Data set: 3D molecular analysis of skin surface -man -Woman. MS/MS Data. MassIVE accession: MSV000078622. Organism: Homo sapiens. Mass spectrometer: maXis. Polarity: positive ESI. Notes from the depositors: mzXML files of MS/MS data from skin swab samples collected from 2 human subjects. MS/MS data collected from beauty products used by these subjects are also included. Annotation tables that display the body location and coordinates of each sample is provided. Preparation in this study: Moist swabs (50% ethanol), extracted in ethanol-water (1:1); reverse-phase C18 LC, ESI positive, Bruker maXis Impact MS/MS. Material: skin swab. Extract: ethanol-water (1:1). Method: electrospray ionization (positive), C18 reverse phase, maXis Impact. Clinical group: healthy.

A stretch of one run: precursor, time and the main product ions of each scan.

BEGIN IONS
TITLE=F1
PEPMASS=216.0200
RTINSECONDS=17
117.0727 59
124.9234 51
128.9861 71
141.1289 32
142.0215 52
144.1328 65
155.0444 84
157.0480 57
158.0321 52
174.9870 27
189.1593 67
197.1516 10
207.0380 70
214.0635 65
214.1466 100
END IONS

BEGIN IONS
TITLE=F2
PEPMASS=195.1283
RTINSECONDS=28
123.1189 59
133.0076 54
133.0908 55
146.9723 45
149.0470 46
150.0131 43
152.1165 24
172.0061 69
173.1275 54
175.0257 37
177.0085 100
193.0675 33
193.0869 43
193.1615 47
195.1266 97
END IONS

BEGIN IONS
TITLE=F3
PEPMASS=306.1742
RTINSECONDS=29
132.1029 52
144.9935 23
145.1181 21
147.0757 96
149.1175 19
175.0733 100
176.0786 20
182.0449 19
196.1070 19
212.9600 26
213.0065 23
217.0772 19
219.1348 68
258.8656 19
273.1481 19
288.1583 19
289.1593 23
304.2955 19
END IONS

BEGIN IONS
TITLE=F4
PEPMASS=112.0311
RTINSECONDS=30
94.9149 39
103.0275 39
110.0579 26
112.0296 100
END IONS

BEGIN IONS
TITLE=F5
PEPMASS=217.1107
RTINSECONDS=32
81.0426 37
94.9634 38
120.0776 36
132.1028 56
142.1205 45
157.9063 46
173.1293 100
174.9915 43
183.1071 38
184.1020 49
197.0389 40
199.1002 41
199.1844 49
203.0393 59
209.1066 52
212.1622 54
215.0969 49
215.1202 38
END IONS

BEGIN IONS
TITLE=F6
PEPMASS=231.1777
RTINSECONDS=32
97.9575 40
116.0710 100
120.0776 44
132.0991 72
143.0686 43
153.0235 39
161.0955 43
183.1096 39
186.8936 47
188.1179 38
199.0103 42
204.0130 39
210.9321 50
212.9978 47
214.7876 40
229.0838 38
229.1195 53
229.1603 80
END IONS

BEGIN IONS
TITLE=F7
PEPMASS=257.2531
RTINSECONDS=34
130.0885 29
133.0856 37
160.1422 32
166.9853 31
167.1422 30
177.1117 39
181.0395 35
184.0021 33
189.1201 39
196.1257 33
198.1214 39
214.1581 33
223.0431 28
223.1352 41
225.0954 30
239.1437 100
242.1468 31
255.2190 32
END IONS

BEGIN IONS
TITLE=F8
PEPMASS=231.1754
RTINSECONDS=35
116.0745 37
117.0764 26
137.0284 23
146.0442 26
168.0825 31
172.0347 24
173.1300 24
178.9676 34
183.1121 37
187.0785 23
187.1429 39
190.0543 25
200.1066 26
209.0623 24
211.0072 23
211.0390 23
229.1203 40
229.1528 100
END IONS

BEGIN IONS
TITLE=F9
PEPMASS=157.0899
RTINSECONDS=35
94.0155 44
95.0564 11
96.0465 30
102.0969 51
107.9326 7
110.0726 94
111.0182 80
112.0300 100
120.0274 66
137.0191 43
139.0555 66
141.0918 79
END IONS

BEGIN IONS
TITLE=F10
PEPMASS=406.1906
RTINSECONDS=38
110.0662 69
160.1398 69
205.0944 48
218.1721 78
228.1268 57
255.2761 88
315.0879 62
315.1939 40
316.0530 63
316.9876 49
357.1806 43
372.2712 51
387.1881 66
389.3671 100
390.3743 49
403.2049 54
404.2118 72
404.2767 40
END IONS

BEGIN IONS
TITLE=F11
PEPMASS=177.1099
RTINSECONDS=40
99.0416 41
102.0928 43
103.0258 50
111.1020 38
112.0374 63
114.0920 37
115.0867 37
116.0130 37
116.0387 40
116.1073 39
129.1149 100
131.0160 63
132.9570 48
138.1236 50
149.0143 44
158.0963 47
158.1238 39
177.1115 41
END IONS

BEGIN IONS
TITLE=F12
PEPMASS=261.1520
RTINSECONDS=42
76.0087 49
103.0562 49
114.0601 66
130.0567 57
132.0998 100
167.0290 55
168.9763 49
182.9966 44
197.1422 51
203.0194 50
208.1121 51
212.9977 55
213.0936 53
241.0889 57
243.1418 67
244.1106 56
259.0321 60
259.1218 47
END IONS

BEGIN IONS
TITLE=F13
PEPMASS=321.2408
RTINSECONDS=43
124.9717 25
131.0032 22
132.0042 26
159.0935 26
160.1320 24
168.9944 25
171.8233 21
180.1862 35
180.9965 23
205.0773 28
228.0209 49
228.9705 100
229.0177 42
230.0183 22
240.9312 27
246.9696 35
249.1829 25
303.1682 22
END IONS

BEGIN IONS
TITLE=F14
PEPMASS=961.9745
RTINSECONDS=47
165.0418 16
405.9591 16
470.7779 17
488.1895 26
695.8626 19
725.6071 17
750.8942 19
782.6486 22
783.8738 21
789.0359 22
809.6441 19
813.3458 26
903.0264 26
922.0219 33
958.0049 17
959.7549 19
959.9543 100
961.9794 31
END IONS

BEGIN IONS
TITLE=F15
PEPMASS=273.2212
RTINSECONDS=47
112.1133 47
133.8396 38
158.9081 38
178.0026 42
182.0959 50
183.1070 36
184.1074 36
213.1081 32
225.1760 46
226.0847 39
228.9633 33
229.0235 49
235.9901 38
257.0598 35
257.2462 100
271.1324 46
271.2406 35
271.2668 43
END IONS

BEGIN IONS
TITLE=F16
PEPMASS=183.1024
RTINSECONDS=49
90.9062 39
112.9556 35
125.0585 33
137.0611 31
138.0600 27
138.0787 35
139.1705 27
141.9640 39
143.9602 38
149.0859 25
155.0709 39
155.1106 51
165.0928 32
167.1113 50
181.0796 37
181.1671 35
183.1004 100
END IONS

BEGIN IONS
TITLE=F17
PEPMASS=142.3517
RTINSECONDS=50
95.0468 41
103.0219 35
112.0305 100
120.0122 46
124.0369 36
125.0947 92
125.9837 39
127.0873 46
END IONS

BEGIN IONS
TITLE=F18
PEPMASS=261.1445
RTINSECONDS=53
97.0693 98
131.0709 51
132.1041 57
166.9777 95
171.9984 51
172.0375 100
176.0515 71
189.1722 31
243.1420 62
244.1130 74
END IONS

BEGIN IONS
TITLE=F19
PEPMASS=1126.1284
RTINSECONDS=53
130.9183 44
132.0821 36
146.0571 21
147.0737 36
177.7958 33
188.0743 100
189.0682 24
205.0975 52
206.0932 32
293.0948 29
434.7806 38
596.0789 24
675.9862 33
824.8224 32
922.0215 41
923.0027 25
974.7579 33
1027.3258 22
END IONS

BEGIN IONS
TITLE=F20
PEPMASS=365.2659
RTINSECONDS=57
142.1205 14
160.0465 14
160.1382 60
188.0788 20
205.0974 23
223.0936 23
232.0661 14
232.1507 56
233.1739 17
270.9293 24
274.9995 12
275.0688 14
287.0583 13
288.0737 20
305.2473 18
307.2218 18
317.0338 15
365.2631 100
END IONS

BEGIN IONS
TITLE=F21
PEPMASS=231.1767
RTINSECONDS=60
105.0311 24
116.0709 27
127.0783 32
127.9636 28
135.0278 31
138.0883 37
146.0593 29
183.1140 26
187.9751 24
191.9740 21
209.0608 37
211.0129 21
229.0200 100
229.0822 20
229.1201 57
229.1459 30
229.2162 22
229.2433 28
END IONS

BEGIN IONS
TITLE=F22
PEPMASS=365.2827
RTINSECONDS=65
98.0816 48
131.0746 68
143.1258 39
151.0165 35
160.1366 100
166.0866 54
197.1284 46
205.1003 40
237.1288 57
277.0561 43
283.1273 46
302.0124 38
303.1478 43
305.0807 41
331.2820 51
347.0247 60
359.6864 41
363.1631 40
END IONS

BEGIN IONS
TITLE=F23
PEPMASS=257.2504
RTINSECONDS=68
109.0997 35
114.0219 32
124.0436 27
131.1027 33
132.0477 39
137.0564 39
163.1859 32
195.1132 32
209.1037 34
212.0810 35
223.1352 36
238.1287 27
239.1482 100
239.2386 28
240.1536 32
255.1268 35
255.2317 32
257.2516 100
END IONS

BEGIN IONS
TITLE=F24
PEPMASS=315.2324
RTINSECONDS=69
112.0269 83
125.8922 67
155.8450 59
157.0796 100
160.9894 62
182.9966 60
183.0989 57
187.0677 81
197.0836 72
205.0916 72
221.0303 71
222.0604 85
223.0519 71
255.1172 76
267.0488 85
295.1831 85
295.2310 60
313.2328 95
END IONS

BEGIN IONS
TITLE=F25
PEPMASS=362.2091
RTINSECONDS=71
142.1346 54
151.0115 64
160.0942 49
163.0334 54
167.9019 55
192.0291 49
230.1128 60
231.1333 53
232.1691 52
234.1107 51
242.1497 51
244.9323 59
250.0821 55
286.0173 57
303.9869 47
307.1136 51
345.1991 54
362.2104 100
END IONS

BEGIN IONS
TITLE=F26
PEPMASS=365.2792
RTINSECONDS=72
113.9241 40
128.9334 46
159.0962 38
160.1328 100
173.9846 42
188.0788 36
202.1300 35
224.7969 42
225.1610 38
232.1520 58
232.9642 52
235.0067 37
244.9946 43
260.8833 40
285.1094 36
286.0275 45
302.1608 51
305.2438 40
END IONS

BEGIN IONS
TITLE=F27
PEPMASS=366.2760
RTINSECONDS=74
112.1133 39
130.8818 38
131.0699 41
146.0617 45
160.1346 100
185.0753 34
188.0652 38
221.2250 47
226.1356 43
228.9783 41
232.1519 68
233.1618 38
275.9375 35
287.0583 34
306.0681 39
323.2505 34
363.3108 39
366.2718 46
END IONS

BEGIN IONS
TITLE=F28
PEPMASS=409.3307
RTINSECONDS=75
125.0585 19
177.0057 36
216.0961 34
229.0657 26
233.9342 23
235.0465 25
258.9809 19
286.0949 21
297.0528 28
318.9963 26
346.0798 21
348.9139 22
349.0068 14
351.0732 19
364.3052 19
375.0679 26
389.1841 18
409.3262 100
END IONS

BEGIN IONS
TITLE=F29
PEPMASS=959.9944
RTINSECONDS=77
152.0674 71
193.7761 62
415.1443 49
437.7606 98
533.1114 47
632.0528 82
716.7046 47
767.2325 73
810.6584 53
811.5709 69
815.3849 93
875.9408 100
END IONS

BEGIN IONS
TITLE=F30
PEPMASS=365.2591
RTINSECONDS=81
131.0708 47
160.1290 11
191.0571 10
204.0727 10
206.9540 12
221.1007 10
226.9803 8
232.1542 19
233.1680 12
254.0727 11
294.9405 10
303.0091 9
303.2273 9
306.9604 9
347.1209 9
349.1966 12
363.1857 15
365.2638 100
END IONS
